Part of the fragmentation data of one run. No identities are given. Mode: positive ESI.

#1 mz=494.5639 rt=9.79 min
157.1244: 18;
184.0744: 16;
189.0867: 15;
197.1134: 14;
212.1129: 12;
223.0906: 18;
230.1435: 14;
235.8417: 21;
246.8096: 13;
268.3100: 13;
275.1353: 13;
281.1790: 20;
299.1606: 18;
324.9255: 16;
347.7915: 16;
375.4416: 15;
457.2761: 13;
494.5664: 100

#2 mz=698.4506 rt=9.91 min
133.9786: 15;
156.0922: 14;
157.1270: 18;
171.0732: 14;
197.1164: 13;
200.1197: 26;
203.1248: 22;
204.1310: 15;
227.1290: 14;
229.1441: 29;
258.1675: 16;
259.1746: 16;
261.1678: 19;
311.1822: 15;
319.2037: 28;
361.2126: 16;
694.6580: 14;
698.4480: 100

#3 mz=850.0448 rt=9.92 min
155.9904: 16;
190.7853: 18;
203.1256: 16;
236.1564: 15;
280.8393: 16;
282.8215: 15;
314.1805: 18;
336.1905: 15;
372.9731: 17;
394.9906: 15;
413.2636: 16;
428.8157: 14;
574.9651: 15;
607.4224: 18;
611.2891: 15;
685.4396: 27;
770.9524: 19;
807.9935: 100

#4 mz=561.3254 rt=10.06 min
78.9960: 17;
170.9900: 20;
269.0628: 14;
270.1464: 14;
283.0990: 12;
297.8213: 12;
307.1556: 14;
325.6570: 18;
393.1517: 13;
399.2331: 12;
428.3259: 13;
457.2757: 13;
513.3902: 22;
515.3241: 20;
559.3792: 100;
559.4348: 15;
559.5111: 23;
561.3235: 69

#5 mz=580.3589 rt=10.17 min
101.0096: 17;
147.0336: 15;
154.0689: 15;
156.0864: 23;
172.0791: 44;
310.3202: 16;
317.0994: 31;
317.1366: 15;
336.2728: 100;
337.2687: 20;
357.1289: 14;
381.2895: 50;
382.2953: 20;
435.3410: 38;
436.3495: 20;
559.3528: 15;
577.3770: 19;
580.3543: 55

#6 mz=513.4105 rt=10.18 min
128.9577: 10;
145.1044: 13;
162.0260: 10;
175.0323: 15;
219.8662: 11;
241.1990: 12;
257.9121: 11;
258.1771: 10;
284.8057: 12;
285.8114: 10;
322.0584: 10;
324.3205: 10;
336.2525: 12;
361.0767: 10;
408.7889: 16;
431.0539: 11;
511.3971: 14;
513.4113: 100

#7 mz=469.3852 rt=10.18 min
125.0932: 7;
134.9976: 6;
149.0337: 7;
176.0673: 6;
180.9113: 6;
242.8566: 7;
245.2010: 7;
261.0951: 7;
286.8171: 8;
304.0318: 8;
338.3115: 6;
370.1761: 6;
377.1386: 7;
399.2411: 7;
425.2789: 6;
466.5511: 11;
467.5392: 18;
469.3862: 100

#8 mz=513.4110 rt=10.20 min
86.0957: 10;
135.1131: 9;
151.0816: 10;
157.8080: 11;
175.0375: 10;
212.1015: 10;
232.1716: 10;
273.0687: 13;
289.1582: 8;
324.0986: 8;
343.1255: 9;
399.8053: 12;
437.2085: 11;
457.3275: 8;
459.3745: 8;
511.0420: 11;
511.3611: 12;
513.4129: 100

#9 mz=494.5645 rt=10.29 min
80.9497: 13;
117.0861: 8;
188.0959: 12;
230.2071: 12;
242.9371: 8;
244.8432: 9;
270.3165: 10;
281.2193: 9;
288.9419: 12;
303.0932: 13;
331.1869: 9;
336.7995: 10;
338.9517: 8;
381.8474: 11;
390.2642: 9;
411.2376: 9;
430.3031: 8;
494.5692: 100

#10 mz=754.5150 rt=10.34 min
87.0433: 59;
90.0503: 29;
151.8765: 31;
175.1313: 34;
177.1238: 32;
200.1193: 94;
203.1287: 49;
206.1367: 27;
229.1423: 100;
233.1738: 44;
258.1643: 32;
261.1635: 41;
282.2867: 23;
319.2148: 23;
345.7297: 23;
711.9620: 30;
750.5110: 27;
754.5186: 61

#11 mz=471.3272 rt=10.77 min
100.1105: 19;
118.0884: 13;
118.9779: 17;
137.0539: 15;
213.0114: 15;
228.0705: 12;
253.0919: 18;
270.2444: 14;
289.7838: 12;
400.2266: 12;
413.3524: 16;
417.0221: 12;
425.3204: 14;
451.4037: 15;
468.2961: 13;
469.3228: 43;
469.3897: 26;
471.3285: 100

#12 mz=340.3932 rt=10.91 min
100.0788: 11;
135.0068: 12;
155.1475: 6;
157.0997: 11;
183.1265: 12;
215.2397: 9;
221.0410: 9;
263.2097: 8;
287.8921: 5;
294.2133: 10;
296.3015: 6;
324.3600: 7;
325.3632: 12;
340.3946: 100

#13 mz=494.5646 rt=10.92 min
87.0464: 7;
117.0991: 9;
135.0034: 6;
223.2067: 5;
232.9417: 5;
299.1884: 5;
313.2652: 6;
323.6837: 6;
343.9304: 6;
345.2314: 6;
357.0539: 6;
365.1753: 5;
419.2988: 6;
424.8036: 5;
447.3840: 6;
453.3215: 6;
487.9771: 7;
494.5692: 100

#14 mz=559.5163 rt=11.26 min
107.9659: 16;
146.9829: 16;
212.9302: 21;
226.9471: 20;
242.2868: 15;
252.8737: 17;
270.9344: 16;
273.0785: 15;
286.9853: 14;
297.1732: 14;
417.1236: 14;
427.1582: 15;
480.0393: 14;
490.5753: 14;
556.4180: 14;
556.8401: 18;
557.4359: 21;
559.5219: 100

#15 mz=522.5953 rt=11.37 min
95.0877: 9;
107.9702: 6;
158.9615: 8;
192.0562: 7;
242.2748: 6;
270.2449: 6;
270.3197: 13;
302.2117: 7;
302.8306: 6;
334.2148: 6;
357.1469: 7;
378.2632: 6;
382.3258: 6;
396.0902: 6;
439.0065: 6;
458.3702: 6;
472.3017: 6;
522.5953: 100

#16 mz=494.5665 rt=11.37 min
54.0166: 9;
79.0774: 14;
90.9772: 11;
117.0927: 10;
156.1346: 9;
162.0085: 11;
187.0425: 9;
201.0150: 11;
204.0886: 9;
221.1978: 9;
319.8188: 9;
365.0997: 12;
381.8129: 12;
447.3255: 8;
455.3323: 15;
489.8103: 13;
491.8758: 9;
494.5659: 100

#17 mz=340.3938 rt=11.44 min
54.0471: 14;
134.9998: 14;
149.1113: 16;
203.0631: 10;
227.2547: 11;
257.1049: 10;
261.2234: 12;
282.2834: 11;
295.1802: 10;
296.2917: 24;
296.3343: 25;
297.2983: 12;
300.1207: 10;
337.2226: 9;
338.7538: 6;
340.3903: 100

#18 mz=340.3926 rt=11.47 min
67.0622: 11;
80.9508: 15;
106.0004: 12;
151.8938: 7;
183.1722: 9;
184.8872: 6;
198.2315: 7;
213.1479: 6;
248.1075: 8;
268.1442: 6;
283.0790: 5;
292.1370: 9;
296.2863: 8;
296.3419: 4;
297.2933: 4;
338.3371: 10;
340.3915: 100

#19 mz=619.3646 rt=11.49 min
80.9480: 13;
107.9682: 15;
198.0863: 15;
200.9587: 15;
223.1356: 13;
229.0868: 15;
252.9690: 14;
317.9199: 16;
322.2765: 12;
353.2183: 14;
384.9890: 13;
453.2267: 13;
555.3083: 13;
573.3530: 12;
615.5882: 13;
616.3552: 17;
617.3732: 13;
619.3721: 100

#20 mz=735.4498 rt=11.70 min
132.9820: 17;
149.0265: 14;
187.0397: 13;
189.1034: 13;
270.9805: 17;
292.1882: 13;
352.7998: 13;
364.8792: 15;
365.1413: 12;
365.1869: 13;
378.9206: 14;
430.4766: 16;
523.7523: 13;
540.8400: 15;
556.9158: 14;
613.0012: 15;
733.5441: 15;
735.4536: 100

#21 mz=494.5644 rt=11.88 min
87.0429: 13;
158.9666: 11;
197.1112: 10;
229.0268: 12;
257.0641: 14;
264.1592: 12;
298.3506: 14;
317.2116: 11;
327.0799: 10;
354.3290: 11;
367.1692: 10;
382.7888: 13;
412.9818: 11;
427.0238: 11;
430.3782: 11;
452.3768: 10;
491.3121: 12;
494.5677: 100

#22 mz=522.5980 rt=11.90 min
148.9346: 10;
158.9676: 10;
175.9807: 9;
185.0959: 9;
217.0872: 7;
220.9587: 9;
233.0876: 8;
267.1042: 8;
268.7473: 9;
270.3105: 11;
281.8503: 9;
286.9187: 8;
335.1825: 9;
348.7943: 8;
381.3330: 11;
385.1454: 8;
406.2672: 9;
522.5969: 100

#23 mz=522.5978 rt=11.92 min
117.0712: 6;
162.9943: 6;
251.0063: 5;
251.1291: 6;
252.8742: 12;
256.9651: 6;
276.8763: 5;
284.9454: 6;
286.3026: 6;
298.3515: 13;
317.9340: 6;
322.9191: 7;
330.2112: 6;
423.7354: 5;
476.3062: 6;
484.1210: 6;
520.5775: 5;
522.5957: 100

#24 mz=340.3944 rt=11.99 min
185.0823: 9;
205.1084: 12;
213.0062: 13;
237.1416: 11;
258.0819: 12;
259.7515: 6;
262.9781: 7;
295.1865: 8;
296.2530: 8;
296.3007: 10;
296.3419: 10;
297.2872: 6;
323.2517: 10;
325.1451: 14;
340.3944: 100

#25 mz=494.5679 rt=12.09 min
85.1046: 9;
132.9891: 12;
135.0025: 9;
135.9835: 7;
149.1335: 7;
184.8862: 11;
203.0240: 7;
243.1111: 11;
267.8584: 8;
270.3135: 12;
270.7290: 7;
279.0306: 8;
298.3368: 12;
318.7941: 7;
318.8742: 8;
444.8027: 7;
492.3214: 8;
494.5665: 100

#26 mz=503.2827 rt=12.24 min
149.0192: 14;
153.1263: 13;
168.0707: 12;
179.9741: 13;
184.9766: 12;
231.0524: 14;
256.0671: 11;
273.1674: 11;
335.2146: 13;
350.1277: 12;
358.1516: 15;
375.0147: 12;
415.2626: 12;
445.1920: 15;
457.2803: 28;
458.2826: 20;
501.3473: 23;
503.2787: 100

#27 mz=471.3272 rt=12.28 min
68.0753: 10;
81.9111: 13;
90.9771: 11;
135.0033: 10;
147.9171: 11;
177.0658: 10;
201.0232: 12;
231.0614: 10;
268.9937: 12;
297.1357: 11;
345.2275: 10;
394.4457: 14;
429.2686: 12;
468.2920: 11;
468.4785: 11;
469.3787: 15;
469.4046: 10;
471.3280: 100

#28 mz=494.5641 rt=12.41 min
91.9829: 12;
159.0417: 11;
176.0675: 12;
193.0575: 13;
201.8614: 14;
217.1983: 11;
231.0616: 12;
242.2872: 10;
255.0567: 12;
257.1244: 11;
275.1589: 11;
282.8921: 11;
309.1031: 10;
425.2547: 11;
428.2236: 13;
429.2979: 11;
479.7874: 12;
494.5641: 100

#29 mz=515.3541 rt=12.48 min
80.9481: 11;
90.9811: 12;
134.0181: 12;
206.8916: 14;
209.0157: 11;
245.0367: 12;
283.2552: 13;
286.8885: 12;
298.3507: 10;
318.2924: 12;
339.2233: 12;
381.7900: 13;
427.8006: 11;
467.7685: 12;
512.8063: 13;
513.2416: 10;
513.4230: 15;
515.3571: 100

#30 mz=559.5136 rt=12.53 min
161.0183: 15;
162.9944: 14;
164.0391: 15;
183.0542: 14;
198.9939: 14;
216.9348: 12;
226.9521: 13;
280.8932: 12;
282.2808: 12;
297.1842: 12;
335.1205: 17;
393.3063: 12;
469.3173: 16;
499.0307: 15;
511.6228: 15;
515.3121: 21;
516.3112: 22;
559.5178: 100

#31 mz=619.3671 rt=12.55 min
89.0610: 14;
107.9640: 10;
134.0179: 15;
196.8655: 11;
210.8818: 13;
216.9139: 12;
270.9871: 14;
279.2495: 10;
287.9597: 15;
430.2745: 10;
501.8273: 10;
549.4355: 12;
571.4391: 19;
594.4127: 11;
595.8966: 12;
613.9811: 10;
617.4080: 13;
619.3690: 100

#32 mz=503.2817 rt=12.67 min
129.0685: 15;
142.0889: 16;
176.0701: 19;
196.8738: 16;
230.8954: 16;
255.1615: 15;
275.1687: 16;
303.6717: 18;
307.1456: 18;
357.1931: 14;
371.1752: 14;
385.1761: 15;
399.2331: 19;
445.2131: 15;
457.2715: 23;
467.6517: 15;
495.1036: 15;
503.2819: 100

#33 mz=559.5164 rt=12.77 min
149.9940: 46;
158.9624: 40;
162.9931: 35;
177.1189: 30;
216.9231: 53;
224.7539: 33;
244.2374: 31;
272.9873: 41;
275.8783: 30;
317.0132: 31;
450.7924: 33;
457.2880: 46;
463.9838: 31;
515.3173: 51;
516.3230: 44;
533.3589: 35;
557.4481: 35;
559.5157: 100

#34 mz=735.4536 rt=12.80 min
75.9674: 14;
83.9604: 12;
158.9615: 23;
185.1235: 16;
207.1458: 12;
216.9229: 11;
226.9514: 19;
256.9651: 15;
334.9746: 13;
339.1606: 13;
415.0076: 12;
428.9191: 14;
429.4297: 13;
447.8258: 14;
464.9175: 12;
473.7975: 12;
568.3262: 13;
735.4470: 100

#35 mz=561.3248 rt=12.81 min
135.0046: 11;
216.9171: 13;
226.9509: 12;
270.9936: 12;
299.1989: 11;
301.0067: 15;
360.9447: 13;
367.7860: 11;
463.8080: 15;
515.3172: 19;
519.2582: 15;
536.3559: 12;
537.4014: 13;
555.5189: 13;
559.3767: 100;
559.4742: 14;
559.5186: 40;
561.3244: 60

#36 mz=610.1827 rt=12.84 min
149.0430: 27;
167.0534: 25;
221.0829: 51;
239.0950: 40;
241.0935: 27;
266.9999: 30;
268.0051: 20;
281.0512: 27;
285.0096: 36;
286.0109: 21;
299.0594: 24;
300.0638: 27;
355.0708: 100;
356.0670: 60;
357.0662: 28;
400.9909: 43;
415.0376: 30;
418.9931: 33

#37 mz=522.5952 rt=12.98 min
109.1091: 9;
127.1492: 11;
145.0853: 9;
242.2127: 9;
255.0692: 9;
263.1967: 12;
291.1967: 9;
296.1155: 9;
348.0663: 8;
367.2599: 10;
373.0500: 8;
381.3264: 9;
387.1680: 12;
397.2498: 10;
457.8336: 12;
493.2164: 9;
520.3138: 9;
522.5963: 100

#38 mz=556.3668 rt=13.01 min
85.1008: 78;
117.0518: 74;
133.0826: 82;
203.1371: 82;
223.1415: 60;
313.1824: 100;
314.1808: 74;
321.3172: 70;
327.2126: 63;
331.0822: 64;
409.2129: 64;
471.7868: 96;
486.9855: 74;
509.4036: 70;
531.3956: 75;
553.2583: 63;
553.3334: 60;
556.3699: 59

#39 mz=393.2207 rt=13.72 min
130.9809: 21;
131.9751: 24;
139.0180: 26;
149.0245: 24;
151.0177: 28;
189.0020: 22;
191.0501: 22;
303.1034: 21;
303.1802: 20;
307.1330: 25;
309.1511: 26;
311.1663: 40;
313.2144: 24;
327.1593: 45;
329.1749: 100;
330.1781: 21;
331.2117: 33;
347.1863: 52

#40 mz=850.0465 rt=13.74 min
113.9603: 9;
177.0074: 11;
181.2054: 10;
354.2419: 9;
366.1062: 8;
369.1515: 8;
370.1260: 11;
465.4698: 10;
537.0597: 8;
548.4938: 10;
607.0057: 9;
607.1918: 8;
658.2531: 8;
695.9942: 8;
807.0082: 8;
807.9975: 100;
808.2115: 10;
809.0051: 10

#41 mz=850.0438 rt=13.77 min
136.0596: 10;
266.0745: 10;
267.0124: 11;
295.1822: 12;
420.0965: 10;
430.7729: 10;
474.3637: 12;
592.4263: 10;
593.5494: 11;
615.2368: 9;
693.7410: 10;
700.3063: 10;
733.4300: 10;
776.2874: 10;
807.7708: 10;
807.9970: 100;
809.0054: 26;
850.0521: 12

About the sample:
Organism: Mus musculus
Instrument: maXis
Study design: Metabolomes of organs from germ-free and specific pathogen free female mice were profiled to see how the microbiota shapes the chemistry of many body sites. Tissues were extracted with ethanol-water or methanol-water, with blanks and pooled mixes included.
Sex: female
Genotype: specific pathogen free
Extract: methanol-water (1:1)
Method: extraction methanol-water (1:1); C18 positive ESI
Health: healthy
Title: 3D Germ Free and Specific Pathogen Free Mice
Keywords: mouse
Repository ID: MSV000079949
